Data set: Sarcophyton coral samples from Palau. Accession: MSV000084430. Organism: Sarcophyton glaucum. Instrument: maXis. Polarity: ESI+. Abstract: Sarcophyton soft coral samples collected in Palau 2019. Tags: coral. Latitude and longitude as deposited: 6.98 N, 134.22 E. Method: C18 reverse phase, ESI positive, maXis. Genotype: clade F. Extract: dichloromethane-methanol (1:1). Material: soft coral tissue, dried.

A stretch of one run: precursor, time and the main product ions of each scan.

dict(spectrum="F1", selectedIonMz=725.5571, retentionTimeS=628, msms=[(104.073,9),(161.107,8),(337.261,23),(469.308,378),(470.312,92),(471.311,16),(495.257,9),(593.512,22),(685.446,20),(722.568,32),(723.565,42),(725.556,999)])

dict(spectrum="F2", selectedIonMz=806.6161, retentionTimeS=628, msms=[(803.614,15),(804.609,8),(806.617,999)])

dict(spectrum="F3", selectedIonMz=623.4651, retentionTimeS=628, msms=[(133.072,56),(269.921,47),(289.929,53),(331.944,141),(333.937,55),(339.180,111),(365.199,148),(366.207,79),(367.216,133),(393.964,122),(413.969,102),(415.964,109),(455.980,176),(475.990,170),(477.984,349),(478.980,67),(540.004,905),(541.014,66),(558.016,299),(561.429,108),(562.427,65),(563.442,414),(564.444,180),(565.459,80),(567.468,51),(620.530,53),(621.449,856),(623.464,999)])

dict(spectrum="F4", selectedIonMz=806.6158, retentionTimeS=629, msms=[(803.608,7),(806.616,999)])

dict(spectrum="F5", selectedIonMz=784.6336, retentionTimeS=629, msms=[(97.068,24),(121.072,21),(133.073,23),(247.225,38),(259.226,195),(260.229,41),(276.254,999),(277.257,202),(278.261,22),(294.266,122),(310.298,32),(328.310,216),(329.314,44),(366.328,39),(394.360,59),(406.361,41),(424.374,180),(425.376,40),(574.553,32),(586.554,319),(587.558,141),(588.567,90),(589.573,35),(604.566,176),(605.570,90),(606.568,27),(766.622,117),(767.623,69)])

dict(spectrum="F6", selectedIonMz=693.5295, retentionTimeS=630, msms=[(411.264,34),(412.274,9),(436.278,9),(630.541,5),(651.487,6),(690.537,6),(691.458,5),(691.542,9),(693.530,999)])

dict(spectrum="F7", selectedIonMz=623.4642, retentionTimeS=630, msms=[(84.993,58),(125.963,72),(292.917,59),(331.943,134),(333.941,49),(353.946,120),(365.201,75),(369.230,56),(393.963,236),(413.969,97),(414.961,54),(415.968,77),(455.985,166),(457.973,49),(475.989,233),(477.984,346),(540.003,999),(541.010,102),(558.016,268),(561.429,290),(562.426,92),(563.441,133),(564.447,73),(565.458,127),(602.026,50),(620.531,95),(621.450,682),(623.465,530)])

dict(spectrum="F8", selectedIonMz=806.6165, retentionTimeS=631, msms=[(496.320,5),(803.620,10),(804.607,5),(806.616,999)])

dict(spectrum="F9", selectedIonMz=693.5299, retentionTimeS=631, msms=[(124.012,11),(126.010,9),(152.041,8),(186.125,6),(317.231,7),(335.248,6),(353.219,11),(369.215,5),(374.297,10),(411.264,49),(412.273,5),(437.284,8),(438.296,13),(439.299,6),(630.541,18),(631.548,5),(651.482,9),(690.537,5),(691.463,5),(691.524,11),(693.530,999)])

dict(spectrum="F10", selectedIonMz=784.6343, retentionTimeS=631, msms=[(147.090,35),(259.226,220),(276.254,999),(277.259,228),(294.268,125),(295.267,50),(328.310,189),(329.312,40),(375.242,82),(394.361,82),(406.359,41),(424.373,125),(574.556,57),(586.554,351),(587.558,177),(588.569,135),(589.576,49),(604.565,160),(605.566,110),(606.586,40),(717.578,38),(766.621,120),(767.625,50),(781.575,70),(781.632,51),(782.585,38),(782.647,35),(784.634,72)])

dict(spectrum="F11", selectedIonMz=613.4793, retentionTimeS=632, msms=[(149.106,7),(161.108,7),(261.128,9),(263.142,8),(327.188,10),(340.309,6),(353.197,10),(355.214,84),(356.219,24),(357.231,259),(358.233,46),(359.235,21),(369.231,6),(403.313,7),(553.455,6),(555.453,7),(610.453,45),(611.464,290),(613.479,999)])

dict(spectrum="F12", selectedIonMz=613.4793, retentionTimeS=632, msms=[(93.037,6),(131.057,6),(282.263,7),(327.180,9),(340.309,13),(353.200,10),(354.202,13),(355.213,61),(356.165,9),(356.214,24),(357.230,290),(358.232,47),(359.245,32),(403.308,6),(551.434,7),(610.453,52),(611.462,255),(613.480,999)])

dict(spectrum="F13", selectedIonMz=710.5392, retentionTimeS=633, msms=[(165.065,20),(454.291,666),(455.295,134),(456.290,30),(457.293,15),(607.385,20),(663.461,19),(707.544,63),(708.509,14),(708.583,31),(710.539,999)])

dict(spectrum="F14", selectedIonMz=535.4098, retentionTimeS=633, msms=[(93.035,15),(95.015,98),(95.052,12),(105.038,30),(107.053,33),(121.070,31),(135.088,27),(145.074,21),(147.090,23),(149.070,55),(159.091,20),(161.072,15),(161.110,22),(171.092,12),(173.111,15),(252.249,24),(262.239,27),(264.252,170),(265.256,31),(267.198,16),(282.263,60),(285.205,19),(307.189,266),(308.192,73),(309.200,15),(532.453,16),(532.483,15),(535.409,999)])

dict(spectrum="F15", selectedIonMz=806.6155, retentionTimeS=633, msms=[(90.942,9),(135.088,12),(158.939,7),(165.061,8),(184.056,16),(191.982,10),(224.177,7),(256.200,8),(324.190,11),(409.364,8),(503.213,8),(535.320,9),(597.774,8),(725.550,9),(736.591,7),(738.567,8),(739.554,9),(740.570,11),(743.646,9),(761.587,7),(802.607,10),(803.560,13),(803.607,29),(804.572,11),(804.640,9),(806.617,999)])

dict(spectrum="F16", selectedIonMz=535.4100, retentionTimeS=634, msms=[(81.034,31),(93.035,24),(95.016,108),(95.052,40),(105.036,20),(107.054,39),(119.055,22),(121.072,33),(131.055,15),(133.072,23),(135.091,19),(145.074,19),(147.090,30),(149.071,56),(157.077,22),(161.072,27),(171.093,17),(211.129,21),(252.250,55),(264.253,538),(265.258,47),(282.264,94),(283.271,17),(307.191,358),(308.195,58),(532.379,16),(533.409,26),(535.410,999)])

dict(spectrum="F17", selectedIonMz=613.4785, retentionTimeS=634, msms=[(153.065,16),(263.143,29),(328.225,15),(340.313,23),(354.202,17),(355.213,206),(356.217,57),(357.228,214),(358.237,32),(359.218,21),(359.245,52),(553.421,16),(553.451,17),(555.434,16),(557.459,38),(610.450,132),(611.464,766),(613.480,999)])

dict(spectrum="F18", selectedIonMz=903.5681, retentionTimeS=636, msms=[(494.261,23),(503.243,135),(504.242,28),(521.250,58),(522.255,30),(537.248,205),(538.255,360),(539.259,145),(540.264,36),(565.244,315),(566.244,111),(567.253,33),(581.275,113),(582.281,47),(606.245,86),(607.253,253),(608.261,94),(624.256,89),(625.265,999),(626.268,425),(627.273,79),(799.552,42),(885.560,285),(886.561,221),(887.569,73),(903.569,945)])

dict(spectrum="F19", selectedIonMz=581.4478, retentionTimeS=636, msms=[(121.072,33),(145.076,40),(147.101,34),(159.052,41),(268.282,31),(282.263,45),(295.174,36),(301.200,50),(323.185,276),(324.187,56),(325.201,782),(326.203,158),(327.213,162),(329.196,46),(578.662,48),(579.441,999),(579.664,34)])

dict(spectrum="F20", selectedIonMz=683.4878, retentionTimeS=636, msms=[(124.057,24),(323.220,32),(339.220,96),(360.280,68),(362.291,20),(367.212,56),(383.247,228),(384.249,60),(399.242,864),(400.247,158),(401.253,30),(424.279,162),(425.283,30),(426.277,19),(427.238,62),(445.249,48),(446.259,21),(616.526,133),(617.526,43),(623.465,72),(624.473,35),(680.526,371),(681.531,233),(683.488,999)])

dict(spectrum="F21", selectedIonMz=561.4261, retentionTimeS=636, msms=[(93.036,22),(95.016,125),(121.073,19),(131.057,25),(145.075,38),(149.068,26),(149.106,19),(153.063,21),(159.094,24),(161.071,24),(161.104,24),(173.110,22),(277.197,44),(282.269,27),(285.203,36),(302.270,23),(303.180,25),(305.234,30),(307.189,301),(308.195,57),(429.328,31),(558.456,30),(559.130,25),(559.386,61),(559.434,57),(559.469,92),(559.518,145),(561.426,999)])

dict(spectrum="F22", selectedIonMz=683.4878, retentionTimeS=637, msms=[(323.225,33),(339.218,118),(360.277,61),(361.278,21),(362.293,20),(367.213,40),(383.245,247),(384.252,70),(399.243,999),(400.246,274),(401.250,40),(424.279,141),(425.280,62),(427.241,78),(445.250,51),(616.527,119),(617.528,86),(618.532,20),(623.464,53),(680.529,388),(681.529,221),(683.488,909)])

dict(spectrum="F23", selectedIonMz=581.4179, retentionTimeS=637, msms=[(105.035,9),(133.071,10),(135.088,12),(139.046,9),(159.091,11),(172.993,8),(173.105,10),(215.126,11),(243.126,9),(282.260,10),(295.172,9),(299.297,9),(323.187,118),(324.188,33),(325.202,159),(326.205,28),(327.185,21),(327.214,35),(328.182,9),(328.225,9),(329.211,17),(339.217,8),(534.471,10),(578.456,16),(579.351,23),(579.443,260),(579.672,13),(581.420,999)])

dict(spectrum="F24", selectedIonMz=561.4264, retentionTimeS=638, msms=[(95.015,37),(95.050,11),(96.017,12),(109.071,20),(119.052,13),(123.088,14),(135.090,16),(143.057,12),(147.087,13),(149.071,40),(153.064,12),(161.067,14),(175.088,18),(196.077,20),(197.116,12),(262.238,11),(282.268,22),(285.203,19),(302.273,15),(303.188,13),(305.236,17),(307.191,130),(308.193,31),(558.452,41),(559.127,30),(559.420,53),(559.515,209),(561.426,999)])

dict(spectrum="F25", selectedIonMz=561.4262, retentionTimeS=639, msms=[(95.016,70),(105.036,18),(107.053,18),(121.070,46),(131.055,15),(133.071,26),(135.088,15),(149.070,54),(158.938,27),(159.091,17),(161.108,16),(175.091,14),(196.073,53),(277.200,25),(285.207,26),(302.205,17),(305.233,31),(307.190,313),(308.193,60),(309.208,21),(325.203,15),(558.452,45),(558.512,20),(559.124,17),(559.383,28),(559.460,73),(559.515,137),(561.426,999)])

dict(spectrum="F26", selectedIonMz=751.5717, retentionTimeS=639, msms=[(347.212,7),(361.265,21),(383.353,6),(469.315,21),(470.315,7),(694.534,6),(749.571,15),(751.572,999)])

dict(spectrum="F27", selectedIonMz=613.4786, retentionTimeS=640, msms=[(107.054,13),(135.055,11),(205.103,14),(252.257,22),(253.259,12),(276.253,13),(289.168,13),(294.264,27),(311.300,10),(312.278,56),(327.181,11),(327.218,14),(353.198,14),(354.201,23),(355.216,97),(356.215,11),(357.230,259),(358.235,46),(359.215,37),(360.249,20),(384.279,28),(385.282,12),(469.368,11),(549.426,15),(610.486,72),(610.685,10),(611.468,285),(613.480,999)])

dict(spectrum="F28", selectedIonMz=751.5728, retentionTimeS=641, msms=[(347.211,6),(361.264,15),(469.308,23),(470.316,7),(694.545,18),(695.544,13),(748.555,9),(749.561,11),(751.572,999)])

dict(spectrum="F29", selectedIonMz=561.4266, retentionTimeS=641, msms=[(93.037,12),(95.015,72),(107.052,15),(121.072,25),(135.088,11),(149.070,50),(159.094,31),(161.072,18),(161.106,14),(163.086,13),(173.108,12),(175.088,19),(175.126,13),(187.126,11),(277.201,18),(285.210,19),(305.233,15),(307.190,301),(308.194,62),(309.205,13),(325.200,16),(558.454,12),(559.127,12),(559.378,11),(559.407,12),(559.468,32),(559.517,75),(561.426,999)])

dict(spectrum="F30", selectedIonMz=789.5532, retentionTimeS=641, msms=[(189.068,16),(207.081,22),(217.066,15),(233.065,12),(235.077,21),(251.074,18),(261.061,12),(279.071,112),(280.076,16),(297.084,80),(298.088,10),(505.282,17),(506.282,15),(562.330,11),(617.403,60),(618.403,18),(673.476,12),(674.466,12),(677.426,38),(678.429,17),(729.531,88),(730.535,61),(731.535,18),(786.059,13),(786.589,114),(787.522,14),(787.592,94),(789.552,999)])

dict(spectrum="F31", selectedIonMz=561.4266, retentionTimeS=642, msms=[(93.036,16),(95.015,130),(119.055,20),(121.071,16),(131.055,27),(135.053,17),(135.089,28),(143.060,22),(145.076,19),(147.089,31),(149.069,64),(157.077,21),(159.090,12),(161.072,34),(163.087,21),(169.078,13),(173.106,13),(277.199,28),(285.209,16),(305.233,15),(307.191,290),(308.195,77),(325.202,16),(558.519,18),(559.378,25),(559.474,50),(559.516,82),(561.426,999)])

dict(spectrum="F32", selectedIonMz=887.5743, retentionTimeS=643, msms=[(531.233,107),(532.240,44),(536.233,21),(548.242,33),(549.250,91),(550.252,33),(559.233,85),(560.237,28),(590.255,25),(591.260,999),(592.263,438),(593.264,80),(608.262,125),(609.271,521),(610.273,186),(611.275,30),(869.567,120),(870.567,72),(871.582,25),(884.628,122),(885.629,82),(887.575,218)])

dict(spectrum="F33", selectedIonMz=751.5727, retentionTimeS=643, msms=[(135.089,7),(149.105,5),(161.108,5),(163.126,6),(171.091,6),(184.053,5),(307.298,9),(347.206,6),(361.263,22),(374.293,10),(375.305,5),(384.353,5),(392.283,7),(416.305,8),(438.296,10),(469.305,24),(480.305,11),(482.309,6),(630.541,17),(684.563,16),(685.559,9),(691.567,6),(694.544,114),(695.544,50),(696.548,11),(748.558,44),(749.563,58),(751.573,999)])

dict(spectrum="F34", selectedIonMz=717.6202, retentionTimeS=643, msms=[(90.002,26),(108.016,228),(334.298,46),(349.186,52),(352.311,999),(353.314,245),(354.313,28),(398.302,62),(399.304,29),(416.312,904),(417.315,244),(418.313,92),(714.536,26),(715.532,21)])

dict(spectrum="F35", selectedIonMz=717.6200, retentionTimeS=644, msms=[(90.002,24),(108.016,195),(109.017,24),(334.298,36),(349.187,63),(350.195,23),(352.311,999),(353.315,212),(354.319,23),(398.303,64),(399.302,24),(416.311,807),(417.315,239),(418.310,50),(714.523,28),(715.030,22),(715.547,23)])

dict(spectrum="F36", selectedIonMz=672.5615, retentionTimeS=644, msms=[(90.002,22),(108.016,222),(334.297,62),(335.303,31),(352.311,999),(353.312,240),(398.302,45),(414.293,23),(416.312,354),(417.314,96),(422.297,43),(607.470,51),(608.474,25),(612.532,33),(669.507,48),(670.538,30)])

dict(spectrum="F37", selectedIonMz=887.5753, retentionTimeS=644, msms=[(531.238,124),(532.239,43),(548.240,33),(549.246,63),(550.253,26),(559.232,80),(560.234,36),(590.251,28),(591.259,999),(592.263,395),(593.265,98),(608.262,133),(609.270,482),(610.273,178),(611.275,34),(869.561,109),(870.569,71),(871.565,22),(884.629,93),(885.630,66),(887.575,239)])

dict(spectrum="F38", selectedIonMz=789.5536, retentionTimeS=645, msms=[(161.073,10),(205.067,14),(215.055,11),(217.065,10),(233.063,33),(234.066,10),(251.075,34),(261.059,25),(262.066,10),(269.093,11),(279.071,207),(280.073,39),(297.083,173),(298.088,33),(353.150,43),(354.156,11),(505.280,12),(617.408,34),(618.401,14),(674.458,22),(677.428,44),(678.429,19),(729.532,78),(730.539,53),(731.539,10),(786.589,122),(787.600,87),(789.552,999)])

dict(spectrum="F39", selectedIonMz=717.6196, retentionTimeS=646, msms=[(108.015,210),(109.019,25),(159.090,26),(184.049,36),(215.163,29),(334.301,55),(349.188,423),(350.196,80),(352.310,999),(353.315,245),(354.312,28),(369.342,63),(398.302,73),(399.306,30),(416.312,899),(417.316,276),(418.316,66),(428.370,28),(579.441,49),(656.559,26),(672.557,27),(714.017,41),(714.054,32),(714.522,122),(715.030,90),(715.516,75),(715.587,63),(716.027,34)])

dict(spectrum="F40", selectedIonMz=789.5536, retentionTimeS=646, msms=[(109.069,13),(187.051,16),(205.068,17),(217.065,17),(233.063,53),(235.076,14),(251.074,41),(261.060,11),(279.072,303),(280.077,40),(297.084,234),(298.086,60),(353.148,44),(354.146,13),(505.277,21),(563.467,12),(617.401,44),(618.404,22),(674.460,10),(677.424,48),(678.427,19),(729.529,110),(730.532,62),(731.526,13),(785.603,15),(786.586,43),(787.597,57),(789.553,999)])

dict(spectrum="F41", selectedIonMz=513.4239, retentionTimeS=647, msms=[(201.137,12),(228.213,15),(256.248,150),(257.250,31),(274.259,9),(283.248,125),(284.253,34),(325.198,9),(356.380,107),(357.380,18),(510.586,21),(511.207,14),(511.410,10),(513.424,999)])

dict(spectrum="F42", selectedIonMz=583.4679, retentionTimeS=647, msms=[(95.052,35),(109.068,27),(123.088,26),(264.252,40),(266.268,244),(267.271,83),(282.266,93),(284.281,61),(300.276,86),(308.282,148),(309.281,54),(318.288,37),(325.202,60),(326.293,73),(327.216,174),(327.299,27),(328.219,61),(331.250,25),(546.519,39),(547.526,25),(564.529,70),(565.537,44),(566.548,86),(567.551,32),(580.441,77),(580.639,40),(581.451,414),(583.467,999)])

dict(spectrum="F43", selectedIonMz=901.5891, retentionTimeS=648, msms=[(531.235,113),(532.240,37),(559.232,87),(560.236,33),(563.264,120),(564.269,56),(590.254,32),(591.259,999),(592.262,379),(593.266,92),(622.278,82),(623.285,280),(624.289,110),(625.287,31),(869.565,167),(870.566,108),(871.566,33),(901.588,303)])

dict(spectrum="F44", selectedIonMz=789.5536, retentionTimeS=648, msms=[(145.078,13),(205.065,19),(233.064,59),(235.075,23),(251.075,51),(261.058,25),(269.093,14),(279.071,372),(280.074,38),(297.084,228),(298.087,27),(353.147,21),(354.153,15),(403.240,13),(617.391,27),(674.458,15),(677.431,43),(678.418,19),(678.454,16),(723.576,14),(729.538,59),(730.532,52),(731.541,18),(785.647,14),(786.589,79),(787.591,63),(787.636,60),(789.553,999)])

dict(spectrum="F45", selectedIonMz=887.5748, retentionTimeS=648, msms=[(531.237,120),(532.240,47),(548.241,33),(549.248,85),(550.251,29),(559.233,91),(560.235,33),(591.260,999),(592.263,410),(593.267,79),(608.263,145),(609.270,472),(610.274,185),(611.277,38),(869.564,97),(870.567,67),(887.574,229)])

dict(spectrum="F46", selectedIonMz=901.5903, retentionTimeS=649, msms=[(515.242,21),(531.237,115),(532.239,39),(559.232,104),(560.237,42),(563.264,141),(564.270,49),(590.253,32),(591.260,999),(592.262,403),(593.267,88),(622.279,105),(623.287,303),(624.290,108),(625.281,33),(869.563,170),(870.567,126),(871.572,33),(901.591,291)])

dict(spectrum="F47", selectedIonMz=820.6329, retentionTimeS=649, msms=[(146.958,6),(184.050,10),(496.326,7),(635.533,6),(752.544,5),(753.549,8),(759.534,17),(760.538,9),(817.594,12),(818.626,14),(820.633,999)])

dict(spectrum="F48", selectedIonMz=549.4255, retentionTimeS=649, msms=[(91.021,13),(93.035,16),(95.015,82),(107.053,21),(109.033,14),(109.071,10),(121.070,18),(133.073,12),(135.051,12),(135.089,17),(145.076,11),(147.089,11),(149.068,57),(161.070,27),(163.086,22),(171.090,10),(173.109,15),(175.089,10),(217.140,10),(262.233,12),(278.269,14),(285.212,12),(289.203,11),(296.318,16),(307.191,230),(308.192,51),(547.379,13),(549.426,999)])

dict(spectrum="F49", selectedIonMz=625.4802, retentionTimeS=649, msms=[(84.994,47),(297.192,21),(311.210,21),(353.945,20),(367.264,22),(369.232,249),(370.234,59),(393.964,49),(413.968,31),(455.989,30),(475.987,38),(477.987,47),(540.002,153),(541.008,28),(558.012,32),(563.437,26),(622.030,999),(622.504,22),(623.033,272),(623.466,141),(625.481,628)])

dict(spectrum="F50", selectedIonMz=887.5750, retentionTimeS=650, msms=[(531.237,112),(532.241,43),(548.240,31),(549.248,81),(550.251,29),(559.233,87),(560.237,33),(590.251,23),(591.260,999),(592.263,402),(593.266,81),(608.263,140),(609.271,465),(610.274,183),(611.277,36),(869.564,100),(870.567,68),(887.574,236)])

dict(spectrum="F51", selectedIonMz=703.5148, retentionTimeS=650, msms=[(286.132,6),(304.139,8),(322.152,15),(350.150,8),(367.130,6),(434.283,6),(461.246,8),(462.284,8),(479.257,33),(480.267,7),(591.386,139),(592.391,51),(593.396,9),(647.457,5),(701.544,7),(703.515,999)])
